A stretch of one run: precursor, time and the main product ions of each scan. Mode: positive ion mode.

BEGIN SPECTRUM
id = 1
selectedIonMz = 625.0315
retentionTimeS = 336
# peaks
393.967  3
413.973  3
455.989  4
475.991  5
477.987  6
540.005  17
541.009  4
558.016  5
622.028  100
623.031  35
END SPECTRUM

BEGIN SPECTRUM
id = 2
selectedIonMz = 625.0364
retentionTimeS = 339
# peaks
331.953  3
393.968  5
413.976  3
415.974  4
455.986  4
475.992  4
477.988  7
540.005  18
541.008  5
558.017  6
622.028  100
623.030  38
END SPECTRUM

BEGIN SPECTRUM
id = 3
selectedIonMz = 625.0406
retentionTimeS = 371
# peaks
331.952  3
393.970  5
413.976  4
415.971  5
455.988  4
475.993  6
477.987  9
540.007  18
541.006  5
558.017  6
622.029  100
623.031  43
END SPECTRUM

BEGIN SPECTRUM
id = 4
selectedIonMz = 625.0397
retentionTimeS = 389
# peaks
289.944  3
331.952  3
393.971  4
413.976  3
415.971  3
455.987  4
475.991  4
477.989  7
540.005  16
541.007  4
558.015  6
622.029  100
623.032  41
END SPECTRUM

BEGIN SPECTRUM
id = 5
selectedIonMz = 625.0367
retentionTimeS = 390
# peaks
331.954  3
413.979  4
455.989  5
475.993  4
477.989  8
540.006  18
541.007  4
558.016  9
622.029  100
623.030  39
END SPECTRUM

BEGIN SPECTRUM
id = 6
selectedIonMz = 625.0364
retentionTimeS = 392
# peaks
331.953  3
393.970  6
455.988  3
475.992  4
477.990  7
540.004  17
541.007  6
558.016  5
622.029  100
623.033  40
END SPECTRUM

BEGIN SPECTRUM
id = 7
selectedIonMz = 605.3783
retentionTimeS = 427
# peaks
127.011  13
158.974  8
180.053  8
184.891  9
200.864  8
212.986  8
270.233  9
281.157  8
297.233  10
301.141  25
302.136  14
310.335  8
324.124  11
325.125  10
325.214  43
326.215  9
327.176  9
327.226  100
328.186  8
328.227  21
328.274  8
331.232  19
345.973  11
379.205  8
390.769  8
395.119  8
497.036  9
591.087  9
END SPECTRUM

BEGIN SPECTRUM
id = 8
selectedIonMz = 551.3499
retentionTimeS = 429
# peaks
112.053  6
116.029  5
149.017  5
161.101  5
164.939  5
173.046  6
173.083  9
195.119  6
199.110  5
215.089  7
242.853  5
244.134  5
249.173  6
269.225  5
271.133  6
279.214  5
287.145  7
301.137  10
317.105  5
319.137  6
327.221  13
345.238  5
367.049  6
425.231  4
427.106  5
475.359  5
491.067  5
551.351  100
END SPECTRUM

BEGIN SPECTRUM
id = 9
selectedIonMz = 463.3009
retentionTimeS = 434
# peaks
145.999  7
156.077  8
160.922  6
161.126  6
164.923  5
186.087  7
230.904  6
273.002  7
284.987  6
286.045  5
303.084  6
323.251  9
327.216  6
333.201  6
333.938  6
345.235  5
359.012  5
364.965  5
374.994  5
377.208  5
378.984  5
406.220  5
407.330  5
417.157  5
418.104  5
436.116  5
461.263  5
463.299  100
END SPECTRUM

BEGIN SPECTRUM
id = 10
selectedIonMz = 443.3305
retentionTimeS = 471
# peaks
89.079  10
96.928  10
140.070  11
151.013  14
162.994  10
184.892  9
191.023  11
213.843  11
213.976  13
219.128  12
225.058  10
242.841  10
246.079  12
247.041  10
248.179  8
249.097  9
249.126  10
249.151  14
250.099  12
261.959  11
265.092  10
299.103  10
329.244  12
331.831  9
369.200  9
385.271  10
409.198  9
443.333  100
END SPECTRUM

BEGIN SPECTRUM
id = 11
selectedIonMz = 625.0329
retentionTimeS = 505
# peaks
331.952  4
351.959  3
393.970  3
455.988  5
475.994  4
477.987  8
540.005  18
541.012  4
558.015  7
622.029  100
623.031  40
END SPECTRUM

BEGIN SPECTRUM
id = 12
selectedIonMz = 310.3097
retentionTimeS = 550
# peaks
93.069  11
102.089  12
107.085  8
113.087  8
116.111  13
121.094  9
125.014  10
130.120  10
134.090  7
148.082  10
151.113  7
164.874  8
166.158  11
167.146  10
184.173  7
186.028  8
218.866  8
221.109  9
221.139  9
222.101  9
236.872  8
241.134  8
256.257  10
265.086  10
271.162  7
277.278  9
280.255  10
310.309  100
END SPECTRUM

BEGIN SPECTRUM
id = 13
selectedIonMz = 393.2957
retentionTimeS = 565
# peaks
93.030  4
95.085  4
121.026  4
149.023  100
150.024  14
153.116  4
166.048  4
167.037  5
173.140  5
175.079  3
181.028  4
181.946  3
184.106  4
184.883  3
211.148  5
212.151  4
236.202  3
242.039  4
272.142  3
279.098  5
281.161  3
319.225  5
327.230  4
349.190  4
349.243  4
359.325  4
391.253  3
393.298  16
END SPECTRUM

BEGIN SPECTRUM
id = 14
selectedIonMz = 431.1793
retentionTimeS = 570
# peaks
93.074  12
114.095  8
142.020  7
148.045  10
168.052  8
180.993  8
184.891  9
190.905  8
191.191  8
194.991  9
195.080  9
196.984  7
267.114  8
267.229  7
274.175  7
279.155  7
280.292  7
321.830  9
354.286  8
373.329  9
388.328  8
401.118  8
403.224  8
416.125  8
428.932  9
429.313  12
429.386  8
431.177  100
END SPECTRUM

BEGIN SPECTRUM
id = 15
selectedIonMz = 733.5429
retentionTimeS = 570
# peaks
140.902  9
158.969  12
162.905  9
178.135  8
189.091  12
190.095  11
190.902  8
194.999  18
195.989  10
233.084  9
237.138  10
252.156  13
271.958  9
279.161  9
284.812  10
285.801  10
319.268  13
338.103  10
343.232  8
365.134  9
384.741  9
427.328  9
430.704  10
505.402  10
544.620  9
627.021  8
699.319  9
733.542  100
END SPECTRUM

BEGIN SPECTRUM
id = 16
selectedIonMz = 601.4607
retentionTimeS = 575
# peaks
101.069  5
133.106  8
151.008  5
162.907  4
169.131  5
177.128  5
184.885  5
201.058  5
207.098  6
224.968  5
247.184  4
262.922  5
284.804  6
310.881  5
315.105  5
329.222  5
361.098  5
373.198  6
421.076  7
427.171  5
428.146  4
429.174  5
536.315  4
569.597  6
599.477  5
599.535  5
599.584  6
601.462  100
END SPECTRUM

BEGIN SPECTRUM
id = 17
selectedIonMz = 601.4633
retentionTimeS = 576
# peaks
101.077  7
164.069  5
167.918  6
177.091  5
180.878  5
190.905  5
191.903  5
205.098  6
217.081  5
230.099  5
233.111  7
266.116  5
267.114  5
287.829  6
298.245  5
321.246  5
323.166  6
332.338  6
362.774  5
384.733  6
401.144  6
421.345  5
432.351  6
439.898  5
474.675  5
560.285  5
599.565  5
601.460  100
END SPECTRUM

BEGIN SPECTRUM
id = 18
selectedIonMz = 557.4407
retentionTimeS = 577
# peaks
80.948  2
121.067  3
133.088  2
173.086  3
184.889  3
190.901  3
196.008  2
215.100  3
222.089  3
253.123  2
264.856  3
284.799  3
284.826  3
286.837  4
291.185  3
301.190  3
325.159  3
342.764  2
344.799  3
347.784  3
389.333  3
391.329  2
445.225  3
454.094  3
473.788  4
552.992  3
555.264  2
557.437  100
END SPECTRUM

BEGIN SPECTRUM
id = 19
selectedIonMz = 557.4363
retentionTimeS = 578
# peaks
80.957  3
101.071  4
143.143  3
145.903  4
151.074  3
177.060  4
177.176  2
180.876  2
184.891  3
186.943  2
215.197  2
219.178  2
254.063  3
311.130  3
340.975  2
342.786  3
346.288  3
363.160  2
364.259  3
382.883  3
387.103  3
493.524  3
496.261  3
515.268  3
555.210  2
555.365  4
555.430  4
557.436  100
END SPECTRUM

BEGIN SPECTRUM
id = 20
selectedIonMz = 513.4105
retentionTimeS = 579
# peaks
89.059  2
102.091  3
108.905  2
123.123  2
158.965  2
161.045  2
162.911  5
173.138  2
174.081  2
188.902  2
190.902  3
204.060  2
212.256  2
237.153  2
280.831  2
283.268  2
317.179  2
330.362  2
343.029  2
358.143  2
385.291  2
469.518  2
511.053  2
511.357  2
511.399  2
511.512  2
511.813  2
513.412  100
END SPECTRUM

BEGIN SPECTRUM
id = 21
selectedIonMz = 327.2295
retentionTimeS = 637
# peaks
90.979  10
111.081  9
124.092  10
133.984  9
149.024  9
153.141  9
155.085  14
158.958  8
161.063  10
173.015  9
182.097  8
192.880  9
196.081  8
210.881  6
210.932  6
211.128  8
212.152  9
215.022  8
226.136  8
230.862  7
238.870  6
248.897  7
257.133  7
279.913  9
309.188  6
315.832  11
325.217  8
327.229  100
END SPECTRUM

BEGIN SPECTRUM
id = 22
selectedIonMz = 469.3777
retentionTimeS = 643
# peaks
117.072  14
133.067  12
158.969  9
162.900  10
170.995  9
185.019  14
195.069  9
199.124  9
257.149  9
273.061  11
284.809  9
287.173  22
301.060  12
302.213  10
304.137  9
331.223  9
341.191  9
358.245  11
385.198  13
387.288  9
401.180  9
427.283  9
466.534  9
466.564  10
467.333  10
467.374  9
467.538  9
469.383  100
END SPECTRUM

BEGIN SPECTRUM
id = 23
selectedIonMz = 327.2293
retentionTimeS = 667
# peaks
76.929  11
93.071  17
98.989  12
115.963  12
148.908  12
158.965  25
163.083  12
172.981  11
190.098  17
190.971  11
199.048  13
199.893  12
202.852  11
210.883  11
212.864  11
215.895  12
217.882  11
220.871  19
222.866  12
228.882  12
230.877  18
232.893  11
241.897  12
243.879  12
246.907  12
261.885  13
325.220  12
327.226  100
END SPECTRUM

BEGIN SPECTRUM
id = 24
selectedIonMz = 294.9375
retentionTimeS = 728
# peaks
90.982  15
95.085  20
96.086  13
107.969  12
115.964  100
117.960  51
120.991  15
121.950  19
125.980  13
126.962  15
133.977  18
151.003  16
158.963  32
167.064  12
169.102  17
207.095  11
209.165  15
212.033  12
213.936  12
220.082  11
229.080  16
229.952  22
234.026  12
234.135  14
247.968  15
252.134  11
255.113  14
278.113  11
END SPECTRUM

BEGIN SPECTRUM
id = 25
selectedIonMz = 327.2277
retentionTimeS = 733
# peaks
90.978  16
132.957  13
133.974  16
148.970  11
158.966  15
168.209  9
170.989  10
184.994  11
190.046  10
210.881  15
215.887  21
217.877  13
220.872  11
222.862  14
229.892  10
230.866  13
230.891  9
233.897  15
235.898  14
238.890  9
239.881  14
241.133  9
243.881  12
245.881  22
261.890  14
285.157  12
325.213  20
327.226  100
END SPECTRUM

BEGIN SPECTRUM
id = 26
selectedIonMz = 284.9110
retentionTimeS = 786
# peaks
105.005  19
115.962  30
117.957  36
167.995  34
168.981  19
169.095  21
174.867  29
192.875  37
194.872  29
197.892  19
202.869  29
202.912  19
210.883  100
212.886  24
213.880  23
215.890  63
217.943  19
218.875  19
219.908  20
220.868  52
222.868  29
228.892  74
230.870  40
232.861  31
233.901  41
235.891  26
238.879  22
246.902  33
END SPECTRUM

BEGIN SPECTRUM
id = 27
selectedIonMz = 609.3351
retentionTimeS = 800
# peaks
158.961  12
163.141  15
176.075  12
177.052  10
184.978  19
223.118  12
229.087  12
229.108  11
249.167  14
251.022  14
255.069  40
258.126  10
268.114  15
270.025  13
339.179  11
350.176  14
358.238  15
370.160  12
373.238  14
374.245  11
380.155  13
399.188  12
405.112  12
428.165  13
437.193  10
517.284  13
561.256  11
609.341  100
END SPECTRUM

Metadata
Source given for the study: environmental samples
Mass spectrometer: maXis
Preparation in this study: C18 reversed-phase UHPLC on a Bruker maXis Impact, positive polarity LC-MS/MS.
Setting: cave
Material: bacterial isolate
Data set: Cave Bacteria Metabolic Profiling
